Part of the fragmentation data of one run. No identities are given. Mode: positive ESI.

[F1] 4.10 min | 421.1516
"m/e","Relative"
"367.198","7"
"286.131","7"
"249.079","13"
"247.083","36"
"233.080","9"
"231.111","7"
"229.070","16"
"216.023","7"
"215.020","13"
"211.065","10"
"207.070","8"
"184.094","7"
"162.970","7"
"152.990","11"
"149.057","100"
"134.980","8"
"133.057","7"
"105.030","41"

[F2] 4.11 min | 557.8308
"m/e","Relative"
"366.020","9"
"365.018","25"
"345.159","8"
"342.202","9"
"337.101","12"
"309.186","18"
"283.174","15"
"251.080","9"
"247.129","8"
"239.137","12"
"233.073","15"
"221.133","16"
"177.109","64"
"166.085","21"
"144.072","21"
"133.082","100"
"131.067","8"
"89.057","19"

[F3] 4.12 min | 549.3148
"m/e","Relative"
"339.109","5"
"338.106","23"
"337.103","100"
"234.077","2"
"233.075","12"

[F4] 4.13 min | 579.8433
"m/e","Relative"
"571.338","15"
"367.137","18"
"366.140","30"
"365.134","40"
"339.108","13"
"338.102","29"
"337.102","100"
"283.174","25"
"267.153","48"
"266.142","16"
"265.137","17"
"263.129","14"
"239.151","15"
"210.112","28"
"177.108","72"
"144.072","14"
"133.083","85"
"89.057","32"

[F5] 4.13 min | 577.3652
"m/e","Relative"
"367.139","4"
"366.139","20"
"365.134","100"
"337.102","21"
"261.107","5"
"243.091","2"
"233.076","6"
"221.135","5"
"177.110","11"
"144.072","2"
"133.081","7"
"89.053","4"

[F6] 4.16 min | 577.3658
"m/e","Relative"
"367.139","4"
"366.138","28"
"365.135","100"
"339.114","3"
"338.105","11"
"337.102","51"
"267.122","3"
"263.086","14"
"261.107","5"
"243.103","3"
"233.075","2"
"178.112","2"
"177.111","3"

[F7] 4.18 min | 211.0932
"m/e","Relative"
"209.065","6"
"199.067","6"
"152.021","7"
"149.056","16"
"139.052","6"
"129.072","6"
"111.038","6"
"109.063","9"
"107.032","7"
"106.068","9"
"106.030","14"
"105.061","5"
"105.030","100"
"98.970","7"
"93.071","7"
"91.051","7"
"78.038","7"
"77.032","11"

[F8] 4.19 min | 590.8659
"m/e","Relative"
"519.152","3"
"381.115","4"
"366.130","10"
"365.131","12"
"337.104","22"
"285.068","4"
"278.106","14"
"277.137","10"
"277.102","100"
"261.109","4"
"249.138","5"
"229.092","5"
"199.058","5"
"183.103","4"
"182.052","6"
"181.046","11"
"177.108","3"
"133.090","3"

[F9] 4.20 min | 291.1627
"m/e","Relative"
"273.149","17"
"257.137","4"
"255.141","9"
"231.106","14"
"227.076","4"
"209.066","12"
"195.091","11"
"194.092","34"
"193.090","100"
"191.056","5"
"176.076","4"
"175.075","8"
"173.043","5"
"158.065","4"
"157.067","9"
"155.037","3"
"139.056","4"
"123.077","4"

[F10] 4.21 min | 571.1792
"m/e","Relative"
"541.150","8"
"372.032","9"
"369.070","9"
"365.136","52"
"337.103","18"
"325.091","11"
"317.075","8"
"296.142","7"
"277.102","9"
"259.095","9"
"243.106","7"
"231.095","9"
"230.087","13"
"229.086","38"
"183.053","8"
"181.046","100"
"167.096","8"
"161.051","10"

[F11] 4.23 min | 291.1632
"m/e","Relative"
"275.149","10"
"273.149","36"
"261.067","5"
"256.144","6"
"231.109","9"
"215.021","8"
"209.066","44"
"195.087","18"
"194.090","28"
"193.090","100"
"191.131","5"
"191.056","10"
"190.953","8"
"175.078","34"
"155.031","7"
"142.092","6"
"140.055","7"
"139.060","8"

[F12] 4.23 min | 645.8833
"m/e","Relative"
"643.291","11"
"637.379","14"
"497.943","12"
"407.045","9"
"365.134","21"
"337.105","53"
"315.124","36"
"287.175","16"
"284.184","12"
"232.134","10"
"221.136","10"
"199.122","11"
"188.101","14"
"185.134","9"
"177.112","30"
"176.097","10"
"149.056","100"
"133.083","11"

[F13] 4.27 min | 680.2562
"m/e","Relative"
"367.140","3"
"366.137","25"
"365.133","100"
"338.103","10"
"337.103","52"

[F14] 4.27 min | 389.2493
"m/e","Relative"
"389.248","100"
"387.226","5"
"342.998","3"
"291.042","3"
"249.084","4"
"247.118","6"
"235.138","3"
"231.101","4"
"215.017","4"
"214.077","4"
"211.095","5"
"209.063","3"
"157.060","4"
"149.018","4"
"138.036","4"
"135.079","5"
"125.046","4"
"105.033","3"

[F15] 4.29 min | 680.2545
"m/e","Relative"
"367.141","4"
"366.138","24"
"365.134","100"
"338.106","12"
"337.102","56"

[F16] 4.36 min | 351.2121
"m/e","Relative"
"351.211","100"
"349.195","2"
"334.207","4"
"333.203","14"
"318.051","3"
"293.151","3"
"265.104","3"
"251.968","3"
"249.144","5"
"215.024","2"
"209.062","3"
"207.099","4"
"197.006","3"
"164.917","2"
"133.020","2"
"110.972","3"
"109.095","3"
"102.983","2"

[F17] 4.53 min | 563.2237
"m/e","Relative"
"351.176","3"
"339.115","5"
"338.106","13"
"337.159","4"
"337.102","100"
"336.185","4"
"335.189","3"
"321.135","3"
"303.093","3"
"293.168","4"
"251.160","5"
"251.108","4"
"250.109","4"
"249.105","19"
"247.094","4"
"215.017","3"
"197.054","3"
"163.036","3"

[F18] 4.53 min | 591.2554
"m/e","Relative"
"485.077","9"
"469.992","9"
"366.139","16"
"365.134","100"
"363.174","16"
"356.133","9"
"352.229","9"
"337.102","39"
"297.080","11"
"279.115","9"
"277.182","9"
"277.135","9"
"233.097","9"
"223.092","12"
"181.122","9"
"140.033","10"
"125.054","9"
"115.051","10"

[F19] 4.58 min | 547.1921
"m/e","Relative"
"339.102","3"
"338.107","22"
"337.103","100"
"335.178","3"
"233.076","15"
"87.044","2"

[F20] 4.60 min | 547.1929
"m/e","Relative"
"339.113","3"
"338.106","19"
"337.103","100"
"234.078","3"
"233.076","11"
"89.053","2"

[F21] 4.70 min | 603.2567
"m/e","Relative"
"367.138","2"
"366.137","22"
"365.134","100"
"261.107","16"

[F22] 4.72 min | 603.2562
"m/e","Relative"
"486.055","2"
"378.132","2"
"367.136","2"
"366.137","29"
"365.133","100"
"337.100","5"
"313.129","2"
"289.145","3"
"262.112","4"
"261.108","16"
"188.106","2"

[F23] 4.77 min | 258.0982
"m/e","Relative"
"233.032","2"
"229.035","2"
"215.020","18"
"197.010","8"
"178.998","4"
"164.077","6"
"163.072","27"
"160.988","3"
"106.032","12"
"105.029","100"

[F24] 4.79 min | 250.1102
"m/e","Relative"
"241.074","27"
"240.079","16"
"239.074","61"
"223.066","8"
"222.063","18"
"221.063","24"
"203.051","20"
"201.045","11"
"200.038","9"
"199.042","100"
"181.032","46"
"159.063","13"
"137.047","8"
"135.049","8"
"117.034","10"
"106.036","9"
"105.029","50"
"101.018","12"

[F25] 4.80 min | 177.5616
"m/e","Relative"
"175.023","6"
"173.044","5"
"169.040","6"
"167.017","16"
"153.040","6"
"151.026","19"
"149.009","20"
"135.029","6"
"133.014","12"
"119.011","7"
"115.007","5"
"113.018","5"
"112.986","4"
"105.073","5"
"105.030","100"
"91.051","6"
"78.035","5"
"77.033","6"

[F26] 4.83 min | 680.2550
"m/e","Relative"
"367.137","5"
"366.138","23"
"365.133","100"
"338.107","6"
"337.103","45"

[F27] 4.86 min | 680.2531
"m/e","Relative"
"510.833","2"
"445.228","4"
"367.142","4"
"366.138","22"
"365.188","3"
"365.133","100"
"339.105","2"
"338.108","11"
"337.102","49"
"261.106","3"
"237.149","2"

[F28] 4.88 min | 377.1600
"m/e","Relative"
"313.094","22"
"296.086","6"
"295.082","42"
"277.072","17"
"260.094","5"
"259.103","7"
"258.099","100"
"255.051","7"
"215.019","37"
"209.067","10"
"206.086","12"
"197.080","31"
"197.007","11"
"191.053","4"
"178.997","6"
"160.986","8"
"136.060","5"
"105.028","13"

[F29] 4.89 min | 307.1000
"m/e","Relative"
"263.221","8"
"239.077","20"
"232.054","9"
"215.025","16"
"209.046","7"
"204.101","9"
"202.021","8"
"200.048","24"
"199.043","100"
"186.059","9"
"184.183","8"
"181.030","15"
"175.073","9"
"163.018","7"
"136.075","8"
"119.030","7"
"105.030","36"
"91.060","8"

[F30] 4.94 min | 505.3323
"m/e","Relative"
"505.335","100"
"369.197","4"
"307.149","3"
"305.085","3"
"268.156","5"
"267.154","22"
"265.173","3"
"265.138","5"
"262.111","3"
"261.109","22"
"249.139","3"
"221.079","3"
"215.014","5"
"207.130","3"
"204.061","3"
"149.054","3"
"131.085","3"
"125.086","3"

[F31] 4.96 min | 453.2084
"m/e","Relative"
"453.208","100"
"451.268","9"
"435.048","6"
"381.185","6"
"353.219","8"
"336.204","12"
"335.098","6"
"262.122","7"
"231.105","8"
"227.129","7"
"209.075","11"
"205.124","8"
"204.107","7"
"199.055","7"
"157.068","6"
"155.104","6"
"125.053","7"
"95.043","7"

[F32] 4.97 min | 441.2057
"m/e","Relative"
"441.204","100"
"285.113","22"
"263.076","13"
"261.108","23"
"251.029","12"
"247.093","11"
"245.075","12"
"245.045","13"
"233.075","36"
"229.092","19"
"215.080","22"
"214.038","12"
"213.083","15"
"155.066","11"
"149.058","24"
"137.055","12"
"134.979","11"
"105.028","28"

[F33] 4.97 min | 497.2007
"m/e","Relative"
"497.196","6"
"495.265","2"
"437.174","11"
"377.153","7"
"317.157","2"
"317.129","4"
"287.122","3"
"262.110","19"
"261.151","6"
"261.107","100"
"260.093","2"
"259.093","36"
"257.106","3"
"175.109","3"
"133.093","3"

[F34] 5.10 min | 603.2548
"m/e","Relative"
"601.252","3"
"567.409","3"
"465.035","2"
"367.143","3"
"366.407","3"
"366.136","15"
"365.133","100"
"339.116","4"
"337.103","8"
"291.187","3"
"267.159","2"
"263.126","2"
"262.114","4"
"261.107","10"
"260.101","5"
"259.094","18"
"229.116","3"
"95.083","2"

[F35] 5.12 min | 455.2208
"m/e","Relative"
"455.220","100"
"453.263","6"
"381.179","8"
"320.111","8"
"285.122","17"
"283.077","6"
"267.114","28"
"249.101","9"
"248.104","10"
"247.103","35"
"245.132","15"
"231.083","11"
"229.091","27"
"227.121","9"
"215.020","9"
"211.094","11"
"191.073","6"
"97.097","8"

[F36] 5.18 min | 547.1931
"m/e","Relative"
"545.359","3"
"339.110","5"
"338.108","17"
"337.101","100"
"236.110","3"
"234.075","2"
"233.077","13"

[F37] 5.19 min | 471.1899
"m/e","Relative"
"471.190","48"
"319.104","18"
"301.095","100"
"285.095","19"
"283.081","16"
"281.091","11"
"264.078","15"
"263.076","62"
"261.108","87"
"259.082","16"
"245.069","87"
"233.076","11"
"228.056","10"
"227.053","41"
"217.070","10"
"209.211","9"
"209.040","15"
"79.050","9"

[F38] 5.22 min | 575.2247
"m/e","Relative"
"366.136","8"
"365.133","43"
"339.112","4"
"338.108","14"
"337.102","100"
"262.109","7"
"261.107","38"
"233.075","4"
"125.092","2"

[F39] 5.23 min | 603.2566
"m/e","Relative"
"410.113","3"
"409.063","4"
"366.140","24"
"365.134","100"
"350.070","3"
"337.098","12"
"289.137","5"
"283.160","3"
"263.117","3"
"262.112","9"
"261.105","15"
"259.088","4"
"254.139","3"
"249.083","3"
"233.077","5"
"213.075","3"
"165.051","3"
"107.042","5"

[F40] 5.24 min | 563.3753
"m/e","Relative"
"563.374","100"
"561.334","6"
"507.491","3"
"427.940","3"
"386.230","3"
"369.060","3"
"365.136","5"
"351.208","5"
"337.100","12"
"323.174","3"
"293.118","4"
"282.901","3"
"277.073","3"
"261.101","3"
"233.074","5"
"209.083","3"
"160.991","3"
"149.059","4"

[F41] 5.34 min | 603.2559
"m/e","Relative"
"412.000","4"
"399.176","5"
"367.114","6"
"366.139","25"
"365.137","100"
"361.209","4"
"337.110","13"
"307.031","6"
"285.072","4"
"275.159","5"
"262.108","9"
"261.106","26"
"261.035","4"
"259.100","6"
"243.100","4"
"195.138","4"
"163.074","6"
"145.045","6"

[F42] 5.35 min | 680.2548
"m/e","Relative"
"367.143","3"
"366.137","23"
"365.134","100"
"338.105","10"
"337.102","54"

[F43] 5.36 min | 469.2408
"m/e","Relative"
"469.237","11"
"411.196","7"
"388.298","7"
"370.054","9"
"349.141","10"
"343.196","9"
"305.094","10"
"289.137","8"
"261.107","100"
"249.108","8"
"240.067","8"
"233.082","11"
"211.168","8"
"205.131","11"
"149.056","10"
"147.076","10"
"115.049","8"
"99.075","7"

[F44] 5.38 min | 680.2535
"m/e","Relative"
"367.138","4"
"366.137","23"
"365.133","100"
"338.105","10"
"337.103","50"

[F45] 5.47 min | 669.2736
"m/e","Relative"
"669.270","100"
"611.247","10"
"610.253","19"
"609.249","77"
"550.234","16"
"549.231","35"
"490.219","14"
"489.201","16"
"355.279","10"
"353.107","17"
"338.102","13"
"337.105","42"
"287.157","9"
"228.148","8"
"227.140","23"
"209.112","8"
"169.100","9"
"143.071","8"

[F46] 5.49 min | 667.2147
"m/e","Relative"
"610.253","3"
"609.248","11"
"549.232","8"
"355.103","3"
"354.100","16"
"353.097","100"
"339.107","3"
"338.104","8"
"337.102","51"
"227.141","7"
"169.098","3"

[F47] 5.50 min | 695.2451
"m/e","Relative"
"693.452","3"
"440.162","2"
"382.101","3"
"381.097","4"
"366.138","26"
"365.133","95"
"355.110","3"
"354.098","15"
"353.098","100"
"337.102","21"
"305.181","3"
"282.172","3"
"261.109","2"
"235.129","2"
"199.104","2"
"177.049","2"
"157.120","2"
"121.023","2"

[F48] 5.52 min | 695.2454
"m/e","Relative"
"367.152","3"
"366.137","17"
"365.134","100"
"355.104","2"
"354.101","22"
"353.097","81"
"337.101","10"

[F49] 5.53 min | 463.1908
"m/e","Relative"
"463.189","100"
"387.071","9"
"347.101","13"
"314.020","8"
"295.077","7"
"275.112","12"
"269.077","8"
"261.109","9"
"204.179","8"
"201.167","9"
"191.103","7"
"159.115","9"
"155.102","8"
"145.065","8"
"136.047","8"
"134.012","8"
"123.078","12"
"118.896","8"

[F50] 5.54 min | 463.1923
"m/e","Relative"
"463.193","100"
"460.276","7"
"445.243","6"
"347.108","11"
"304.961","8"
"298.091","6"
"276.159","8"
"255.138","7"
"241.040","7"
"233.076","8"
"232.087","6"
"230.221","7"
"225.050","6"
"212.934","7"
"155.085","8"
"149.059","6"
"105.029","9"
"99.043","8"

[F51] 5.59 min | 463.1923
"m/e","Relative"
"463.194","100"
"348.118","6"
"347.111","29"
"332.006","3"
"283.237","5"
"273.134","4"
"267.120","3"
"267.057","4"
"263.098","4"
"253.142","3"
"235.078","3"
"233.079","12"
"229.082","4"
"227.124","3"
"224.093","3"
"200.079","3"
"170.100","4"
"135.078","4"

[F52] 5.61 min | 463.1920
"m/e","Relative"
"463.192","100"
"442.128","3"
"418.169","3"
"379.130","4"
"348.107","7"
"347.108","29"
"314.175","4"
"271.171","4"
"253.068","4"
"243.082","17"
"233.070","10"
"217.141","4"
"215.018","8"
"212.932","3"
"194.977","3"
"187.960","4"
"135.074","4"
"105.063","4"

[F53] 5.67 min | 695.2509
"m/e","Relative"
"635.281","39"
"595.348","10"
"575.251","28"
"469.052","11"
"381.106","16"
"369.111","10"
"365.135","100"
"354.101","10"
"353.197","10"
"353.094","15"
"351.206","10"
"337.236","17"
"337.103","15"
"333.164","10"
"317.092","14"
"259.081","14"
"254.157","10"
"97.063","10"

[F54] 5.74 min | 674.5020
"m/e","Relative"
"671.265","8"
"480.483","8"
"451.133","7"
"365.136","100"
"363.150","7"
"359.143","14"
"341.170","9"
"337.100","44"
"299.163","7"
"253.156","14"
"235.122","7"
"211.111","7"
"202.124","8"
"195.118","14"
"163.073","70"
"157.108","7"
"149.055","28"
"147.045","7"

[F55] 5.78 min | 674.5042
"m/e","Relative"
"674.514","16"
"431.243","9"
"366.134","14"
"365.134","100"
"361.187","12"
"360.143","16"
"359.138","12"
"337.100","62"
"253.155","18"
"183.115","11"
"177.114","13"
"164.075","26"
"163.071","79"
"149.059","16"
"139.072","9"
"133.084","20"
"117.086","17"
"105.035","12"

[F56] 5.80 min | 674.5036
"m/e","Relative"
"365.135","100"
"365.092","6"
"360.133","7"
"359.143","14"
"342.042","6"
"337.104","52"
"333.202","7"
"218.104","6"
"175.129","8"
"175.092","6"
"171.120","6"
"164.076","7"
"163.073","43"
"149.056","19"
"147.076","7"
"133.084","5"
"125.084","6"
"117.086","12"

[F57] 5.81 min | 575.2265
"m/e","Relative"
"377.179","3"
"366.137","16"
"365.133","46"
"338.223","3"
"338.108","21"
"338.069","2"
"337.101","100"
"308.105","2"
"263.151","3"
"262.111","6"
"261.189","3"
"261.107","49"
"233.074","8"
"193.153","2"
"189.112","6"
"149.054","3"
"129.083","2"
"105.031","3"

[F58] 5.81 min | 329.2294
"m/e","Relative"
"327.260","5"
"296.716","5"
"247.206","5"
"173.009","4"
"167.103","5"
"159.036","5"
"156.049","4"
"149.056","95"
"137.129","5"
"135.113","5"
"117.070","6"
"105.029","100"
"105.007","6"
"101.018","5"
"98.979","17"
"95.087","5"
"91.049","5"
"81.063","5"

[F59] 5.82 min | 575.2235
"m/e","Relative"
"367.140","5"
"366.138","14"
"365.132","63"
"339.112","6"
"338.107","25"
"337.104","100"
"335.203","4"
"265.055","3"
"262.143","3"
"262.113","5"
"261.105","54"
"259.100","3"
"245.134","5"
"233.074","6"
"189.107","4"
"157.082","3"
"113.055","3"
"109.059","2"

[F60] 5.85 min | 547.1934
"m/e","Relative"
"338.107","23"
"337.102","100"
"335.090","3"
"234.078","2"
"233.078","10"
"217.139","2"

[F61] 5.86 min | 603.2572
"m/e","Relative"
"467.212","5"
"418.909","6"
"399.203","7"
"366.134","31"
"365.134","100"
"338.103","6"
"337.108","22"
"302.155","6"
"293.172","6"
"293.125","6"
"277.175","6"
"262.122","8"
"261.176","6"
"261.108","36"
"243.098","6"
"170.100","7"
"161.093","6"
"158.080","5"

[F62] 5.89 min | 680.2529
"m/e","Relative"
"367.141","4"
"366.137","24"
"365.134","100"
"339.109","2"
"338.104","10"
"337.102","51"

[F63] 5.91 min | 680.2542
"m/e","Relative"
"367.139","3"
"366.136","24"
"365.134","100"
"338.105","10"
"337.103","46"

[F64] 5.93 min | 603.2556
"m/e","Relative"
"571.328","7"
"425.342","9"
"415.237","9"
"401.216","17"
"390.235","7"
"383.205","7"
"376.866","7"
"366.140","36"
"365.133","100"
"337.100","7"
"326.076","7"
"262.123","9"
"261.110","54"
"243.121","11"
"219.080","8"
"191.102","8"
"189.109","9"
"131.042","8"

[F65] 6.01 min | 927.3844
"m/e","Relative"
"927.383","100"
"924.022","11"
"923.014","17"
"868.375","7"
"867.362","19"
"807.331","11"
"597.364","4"
"519.234","4"
"511.479","4"
"507.231","4"
"494.272","5"
"491.810","4"
"425.230","6"
"337.100","10"
"247.172","5"
"191.102","4"
"121.095","5"
"93.066","7"

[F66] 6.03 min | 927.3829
"m/e","Relative"
"927.382","100"
"924.026","3"
"923.012","8"
"868.362","7"
"867.355","17"
"813.365","3"
"808.349","3"
"807.343","3"
"773.037","3"
"607.302","3"
"486.256","3"
"455.313","2"
"425.229","3"
"365.205","6"
"337.230","3"
"337.102","7"
"261.110","3"
"169.084","3"

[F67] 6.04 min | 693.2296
"m/e","Relative"
"691.401","2"
"689.070","2"
"381.128","3"
"380.117","7"
"379.110","16"
"366.125","3"
"365.134","11"
"365.094","3"
"349.230","3"
"338.107","24"
"337.103","100"
"335.220","4"
"244.927","3"
"193.117","3"
"188.116","2"
"185.076","2"
"181.124","2"
"137.054","2"

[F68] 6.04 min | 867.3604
"m/e","Relative"
"867.354","100"
"838.485","9"
"807.353","13"
"771.184","9"
"747.337","9"
"717.921","8"
"615.275","8"
"517.239","9"
"474.835","9"
"463.269","8"
"426.189","9"
"390.211","8"
"337.101","15"
"261.113","9"
"233.074","9"
"207.133","8"
"142.092","8"
"133.058","12"

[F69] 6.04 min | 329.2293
"m/e","Relative"
"251.116","4"
"245.086","5"
"217.070","5"
"163.069","5"
"151.105","7"
"149.056","100"
"149.034","8"
"145.098","10"
"143.082","4"
"121.100","5"
"120.978","5"
"111.043","5"
"109.099","5"
"105.028","70"
"102.964","4"
"96.081","6"
"91.048","8"
"79.052","6"

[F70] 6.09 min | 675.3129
"m/e","Relative"
"439.199","4"
"438.194","14"
"437.189","60"
"366.130","3"
"365.133","100"
"359.170","3"
"338.104","3"
"337.102","41"
"227.006","2"
"164.080","6"
"163.072","10"
"149.056","10"
"148.916","2"

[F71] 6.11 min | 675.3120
"m/e","Relative"
"673.425","3"
"439.204","3"
"438.197","5"
"437.191","36"
"397.206","3"
"367.255","3"
"366.132","3"
"365.134","100"
"339.099","3"
"337.102","57"
"315.025","2"
"269.132","4"
"227.125","6"
"214.070","3"
"164.079","3"
"163.071","21"
"149.056","5"
"105.031","3"

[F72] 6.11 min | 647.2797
"m/e","Relative"
"438.194","4"
"437.191","14"
"337.230","3"
"337.102","100"
"150.056","2"
"149.056","12"

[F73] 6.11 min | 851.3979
"m/e","Relative"
"849.487","9"
"808.012","10"
"632.305","10"
"627.860","10"
"518.813","10"
"513.077","10"
"481.270","9"
"438.198","9"
"437.193","100"
"419.239","9"
"337.106","19"
"297.179","10"
"227.139","11"
"193.122","10"
"191.112","11"
"147.077","10"
"133.084","11"
"132.047","11"

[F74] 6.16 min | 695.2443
"m/e","Relative"
"383.139","5"
"382.133","24"
"381.128","100"
"365.139","2"
"338.106","7"
"337.103","34"
"259.092","2"

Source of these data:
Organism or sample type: Homo sapiens
Instrument: maXis
Study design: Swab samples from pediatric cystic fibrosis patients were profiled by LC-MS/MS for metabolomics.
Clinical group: pediatric cystic fibrosis
Method: maXis LC-MS/MS
Study: Pediatric CF samples
Repository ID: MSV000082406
